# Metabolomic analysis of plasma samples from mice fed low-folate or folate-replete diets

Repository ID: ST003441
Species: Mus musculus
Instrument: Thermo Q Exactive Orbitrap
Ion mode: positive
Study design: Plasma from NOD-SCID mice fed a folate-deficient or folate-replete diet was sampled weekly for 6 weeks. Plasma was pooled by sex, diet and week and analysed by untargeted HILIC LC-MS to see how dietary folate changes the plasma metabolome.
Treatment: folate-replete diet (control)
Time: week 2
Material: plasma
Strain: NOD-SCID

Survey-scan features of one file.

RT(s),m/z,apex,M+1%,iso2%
520,803.229,3.0e5,-,-
520,379.051,2.8e5,-,-
520,248.113,2.5e5,-,-
520,398.058,2.1e5,-,-
520,781.960,2.0e5,-,-
520,683.224,1.8e5,-,-
520,308.091,1.5e5,-,-
520,248.170,1.4e5,-,-
520,458.025,1.3e5,-,-
521,715.758,2.3e5,-,-
521,715.901,1.9e5,-,-
521,554.056,1.4e5,-,-
522,823.065,2.9e5,-,-
522,489.123,2.6e5,-,-
525,715.062,1.0e6,-,-
525,446.053,9.5e5,-,-
525,340.047,9.1e5,-,-
525,444.056,8.7e5,-,-
525,499.057,7.7e5,-,-
525,234.097,7.2e5,-,-
525,448.050,6.4e5,-,-
525,336.053,6.2e5,-,-
525,497.059,6.2e5,-,-
525,709.071,5.5e5,-,-
525,717.059,5.4e5,-,-
525,490.120,5.1e5,-,-
525,177.043,4.6e5,-,-
525,285.047,4.5e5,-,-
525,179.041,4.4e5,-,-
525,342.044,3.7e5,-,-
525,391.053,3.2e5,-,-
525,333.098,3.1e5,-,-
525,442.059,3.1e5,-,-
525,393.050,3.0e5,-,-
525,287.044,2.7e5,-,-
525,822.855,2.7e5,-,-
525,719.056,2.6e5,-,-
525,256.115,2.6e5,-,-
525,450.047,2.5e5,-,-
525,789.519,2.2e5,-,-
525,181.037,2.1e5,-,-
525,80.948,2.1e5,-,-
525,868.680,1.8e5,-,-
526,163.060,9.3e5,-,-
526,191.103,8.2e5,-,-
526,127.039,7.3e5,-,-
526,144.066,6.5e5,-,-
526,97.028,5.6e5,-,-
526,501.054,5.1e5,-,-
526,168.069,4.9e5,-,-
526,503.051,3.0e5,-,-
526,109.028,2.8e5,-,-
526,789.413,2.7e5,-,-
526,368.135,2.0e5,-,-
527,323.000,5.5e5,-,-
527,669.179,4.5e5,-,-
527,822.961,4.0e5,-,-
527,130.050,3.3e5,-,-
527,204.087,2.3e5,-,-
528,304.100,9.0e5,-,-
528,213.094,8.2e5,-,-
528,383.115,6.2e5,-,-
528,494.079,5.3e5,-,-
528,875.232,4.8e5,-,-
528,230.113,4.5e5,-,-
528,826.212,4.2e5,-,-
528,189.123,3.8e5,-,-
528,84.285,3.1e5,-,-
528,310.113,3.0e5,-,-
528,87.399,2.9e5,-,-
529,759.211,7.8e5,-,-
529,274.090,7.1e5,-,-
529,84.044,6.7e5,-,-
529,970.474,6.5e5,-,-
529,406.079,6.4e5,-,-
529,487.181,5.6e5,-,-
529,749.990,5.5e5,-,-
529,218.150,5.4e5,-,-
529,219.134,4.7e5,-,-
529,219.026,3.8e5,-,-
530,602.189,9.6e5,-,-
530,751.494,8.7e5,-,-
530,308.114,8.1e5,-,-
530,235.080,7.5e5,-,-
530,681.768,6.7e5,-,-
530,236.073,4.4e5,-,-
532,744.681,9.5e5,-,-
532,259.025,5.4e5,-,-
532,111.055,2.9e5,-,-
532,875.830,2.8e5,-,-
533,868.516,5.4e5,-,-
534,258.092,7.7e5,-,-
534,744.584,5.9e5,-,-
534,373.067,5.2e5,-,-
534,82.052,4.5e5,-,-
535,744.727,8.0e5,-,-
535,367.164,5.5e5,-,-
536,284.106,1.0e6,-,-
536,781.962,8.1e5,-,-
536,868.568,8.1e5,-,-
536,468.141,7.2e5,-,-
536,445.163,6.7e5,-,-
536,970.587,6.1e5,-,-
536,744.773,5.8e5,-,-
536,515.213,5.8e5,-,-
536,86.096,4.5e5,-,-
537,750.192,9.9e5,-,-
537,156.070,9.4e5,-,-
537,715.663,8.7e5,-,-
537,87.079,5.1e5,-,-
537,469.197,4.2e5,-,-
539,258.001,7.1e5,-,-
539,715.710,7.0e5,-,-
540,751.544,8.8e5,-,-
540,117.091,7.6e5,-,-
540,72.055,7.0e5,-,-
540,681.810,6.5e5,-,-
540,361.087,5.7e5,-,-
540,93.045,4.2e5,-,-
540,111.055,3.3e5,-,-
541,968.805,8.5e5,-,-
541,170.096,4.7e5,-,-
542,708.518,8.7e5,-,-
542,653.518,7.9e5,-,-
542,117.076,5.9e5,-,-
542,156.128,5.1e5,-,-
543,83.060,8.4e5,-,-
543,156.084,7.4e5,-,-
543,781.812,7.3e5,-,-
543,167.092,4.1e5,-,-
543,579.151,3.3e5,-,-
544,86.060,9.0e5,-,-
544,968.583,8.7e5,-,-
544,970.475,8.0e5,-,-
544,327.140,6.3e5,-,-
544,385.003,4.6e5,-,-
544,457.171,4.5e5,-,-
544,374.092,4.2e5,-,-
544,165.081,4.0e5,-,-
544,734.566,3.7e5,-,-
544,165.095,3.7e5,-,-
544,228.196,2.7e5,-,-
545,822.962,6.8e5,-,-
545,970.365,6.5e5,-,-
545,853.495,5.3e5,-,-
545,435.057,4.2e5,-,-
547,822.907,1.0e6,-,-
547,681.903,8.0e5,-,-
547,252.078,6.2e5,-,-
547,873.328,5.3e5,-,-
548,469.079,9.7e5,-,-
548,759.210,8.3e5,-,-
548,383.115,7.6e5,-,-
548,323.000,7.3e5,-,-
548,186.106,7.2e5,-,-
548,744.441,5.8e5,-,-
548,749.940,5.7e5,-,-
548,212.084,5.1e5,-,-
548,213.094,4.0e5,-,-
548,87.399,2.5e5,-,-
548,228.098,2.3e5,-,-
549,198.097,7.8e5,-,-
549,782.013,7.0e5,-,-
549,214.099,6.6e5,-,-
549,406.079,6.2e5,-,-
549,219.027,5.8e5,-,-
549,212.105,5.6e5,-,-
549,247.129,4.9e5,-,-
549,162.076,4.8e5,-,-
549,487.089,4.7e5,-,-
549,675.138,4.0e5,-,-
549,408.079,4.0e5,-,-
549,221.063,3.7e5,-,-
549,276.074,2.9e5,-,-
549,212.013,2.8e5,-,-
549,419.080,2.8e5,-,-
549,84.285,2.7e5,-,-
550,495.075,7.5e5,-,-
550,323.094,5.7e5,-,-
550,787.660,5.0e5,-,-
550,781.763,4.7e5,-,-
550,249.144,4.3e5,-,-
550,788.112,4.3e5,-,-
550,494.079,4.1e5,-,-
550,179.137,3.4e5,-,-
550,681.765,3.1e5,-,-
550,145.050,3.0e5,-,-
550,681.720,2.7e5,-,-
551,302.134,4.8e5,-,-
552,144.066,6.6e5,-,-
552,236.073,5.0e5,-,-
552,875.232,5.0e5,-,-
552,809.585,4.8e5,-,-
552,85.028,3.8e5,-,-
552,170.092,3.5e5,-,-
554,681.857,8.3e5,-,-
554,789.467,4.5e5,-,-
555,652.255,9.0e5,-,-
555,749.991,7.0e5,-,-
555,780.550,4.2e5,-,-
555,286.151,3.8e5,-,-
555,154.100,3.7e5,-,-
555,787.762,3.7e5,-,-
556,357.107,8.1e5,-,-
556,130.043,6.3e5,-,-
556,970.697,4.8e5,-,-
556,160.108,2.7e5,-,-
557,682.038,8.2e5,-,-
557,781.662,6.9e5,-,-
557,873.228,6.9e5,-,-
557,147.068,5.8e5,-,-
557,750.246,5.6e5,-,-
557,161.092,5.5e5,-,-
557,110.027,5.2e5,-,-
557,970.252,4.5e5,-,-
557,968.250,3.8e5,-,-
558,822.803,5.1e5,-,-
558,676.129,4.2e5,-,-
558,676.083,3.6e5,-,-
559,762.243,1.0e6,52,-
559,114.091,9.8e5,-,-
559,147.029,8.6e5,-,-
559,750.392,6.5e5,-,-
559,714.281,6.5e5,-,-
559,130.058,4.7e5,-,-
559,147.086,3.6e5,-,-
559,653.693,3.6e5,-,-
559,130.039,3.6e5,-,-
559,147.065,3.2e5,-,-
560,778.904,4.7e5,-,-
560,315.127,4.2e5,-,-
560,714.422,4.1e5,-,-
560,316.055,3.8e5,-,-
560,158.154,2.8e5,-,-
560,131.107,2.7e5,-,-
562,358.164,7.9e5,-,-
562,790.995,7.9e5,-,-
562,293.145,7.8e5,-,-
562,873.628,7.5e5,-,-
562,177.123,6.9e5,-,-
562,822.695,6.2e5,-,-
562,751.395,6.1e5,-,-
562,781.912,5.1e5,-,-
562,112.039,2.3e5,-,-
563,970.474,5.1e5,-,-
563,781.610,5.0e5,-,-
563,225.054,3.7e5,-,-
563,759.253,3.7e5,-,-
563,152.128,3.4e5,-,-
564,130.010,9.9e5,-,-
564,173.092,7.0e5,-,-
564,968.917,5.3e5,-,-
564,873.328,4.1e5,-,-
564,522.121,4.0e5,-,-
564,192.168,3.7e5,-,-
565,683.269,4.6e5,-,-
566,744.489,5.9e5,-,-
566,145.050,4.0e5,-,-
566,751.644,3.1e5,-,-
566,795.056,3.0e5,-,-
566,756.392,2.4e5,-,-
567,773.076,9.8e5,-,-
567,360.150,7.9e5,-,-
567,398.033,7.0e5,-,-
567,108.011,4.3e5,-,-
567,750.248,4.2e5,-,-
567,716.332,4.1e5,-,-
567,823.119,3.0e5,-,-
567,325.113,2.9e5,-,-
567,775.073,2.3e5,-,-
567,127.039,2.3e5,-,-
569,251.037,9.2e5,-,-
569,652.345,7.2e5,-,-
569,338.155,6.2e5,-,-
569,750.043,4.5e5,102,-
569,167.049,4.4e5,-,-
569,212.106,4.1e5,-,-
569,683.313,4.0e5,-,-
569,273.018,3.3e5,-,-
569,376.051,2.5e5,-,-
569,127.021,2.0e5,-,-
570,523.048,7.7e5,-,-
570,652.298,4.8e5,-,-
570,652.518,3.2e5,-,-
570,501.065,3.1e5,-,-
570,714.233,2.7e5,-,-
570,139.050,1.5e5,-,-
571,87.055,6.6e5,-,-
571,219.134,6.1e5,-,-
571,873.428,5.3e5,-,-
571,268.103,3.1e5,-,-
571,116.034,3.0e5,-,-
571,710.876,2.5e5,-,-
571,626.080,2.4e5,-,-
571,743.691,2.0e5,-,-
572,710.830,5.4e5,-,-
572,750.143,3.9e5,-,-
572,716.284,3.8e5,-,-
572,420.015,3.6e5,-,-
572,381.079,2.9e5,-,-
572,710.921,2.6e5,-,-
573,148.004,9.6e5,-,-
573,295.096,7.2e5,-,-
573,750.297,5.8e5,-,-
573,576.193,3.7e5,-,-
573,744.916,2.8e5,-,-
573,832.583,2.3e5,-,-
574,715.853,3.5e5,-,-
574,751.344,2.7e5,-,-
574,484.106,2.3e5,-,-
574,290.085,2.0e5,-,-
574,385.003,1.9e5,-,-
574,316.982,1.8e5,-,-
574,130.159,1.7e5,-,-
574,111.055,1.7e5,-,-
576,169.986,9.6e5,-,-
576,126.103,9.4e5,-,-
576,750.092,5.1e5,-,-
576,234.145,1.6e5,-,-
577,104.071,6.4e5,-,-
577,226.116,4.3e5,-,-
577,787.762,3.1e5,-,-
577,716.422,2.7e5,-,-
577,213.123,2.0e5,-,-
577,100.076,2.0e5,-,-
577,625.164,1.8e5,-,-
578,288.119,1.5e5,-,-
578,109.076,1.4e5,-,-
579,190.071,5.0e5,-,-
579,203.114,4.1e5,-,-
579,744.585,3.7e5,-,-
579,307.026,2.3e5,-,-
579,123.055,1.6e5,-,-
579,290.269,1.5e5,-,-
580,652.342,3.6e5,-,-
580,853.370,3.5e5,-,-
580,383.217,3.4e5,-,-
580,242.125,3.4e5,-,-
580,212.053,3.2e5,-,-
580,599.614,2.6e5,-,-
580,168.044,2.4e5,-,-
580,822.802,2.3e5,-,-
580,836.608,2.1e5,-,-
580,681.994,2.0e5,-,-
580,128.954,1.9e5,-,-
580,178.059,1.8e5,-,-
580,600.280,1.7e5,-,-
580,191.040,1.6e5,-,-
580,269.115,1.5e5,-,-
582,279.159,3.1e5,-,-
582,853.495,2.7e5,-,-
582,261.156,2.3e5,-,-
582,653.694,2.2e5,-,-
582,625.120,2.2e5,-,-
582,683.270,2.1e5,-,-
582,156.066,1.4e5,-,-
583,241.079,7.4e5,-,-
583,970.364,3.5e5,-,-
583,202.071,3.0e5,-,-
583,787.912,2.8e5,-,-
583,255.134,1.8e5,-,-
584,212.105,4.4e5,-,-
584,803.349,3.1e5,-,-
584,714.425,2.8e5,-,-
584,679.966,2.0e5,-,-
584,875.233,1.9e5,-,-
584,405.199,1.9e5,-,-
585,853.621,3.3e5,-,-
585,310.056,3.1e5,-,-
585,445.165,2.6e5,-,-
585,456.248,2.3e5,-,-
585,260.074,2.0e5,-,-
586,399.144,9.7e5,19,-
586,168.069,5.1e5,-,-
586,652.257,5.0e5,-,-
586,79.043,4.4e5,-,-
586,175.108,2.7e5,-,-
586,758.775,2.2e5,-,-
586,781.962,2.2e5,-,-
586,212.016,2.0e5,-,-
586,193.095,1.9e5,-,-
586,170.129,1.7e5,-,-
586,193.134,1.4e5,-,-
586,158.081,1.4e5,-,-
586,142.098,1.3e5,-,-
587,288.075,8.3e5,-,-
587,150.014,5.0e5,-,-
587,212.013,2.1e5,-,-
587,203.223,1.9e5,-,-
587,750.630,1.9e5,-,-
587,168.138,1.7e5,-,-
589,329.149,6.4e5,-,-
589,216.063,6.0e5,-,-
589,823.015,2.5e5,-,-
589,150.076,2.0e5,-,-
589,92.046,1.9e5,-,-
589,400.244,1.6e5,-,-
590,212.085,4.6e5,-,-
590,194.085,4.2e5,-,-
590,238.045,3.9e5,-,-
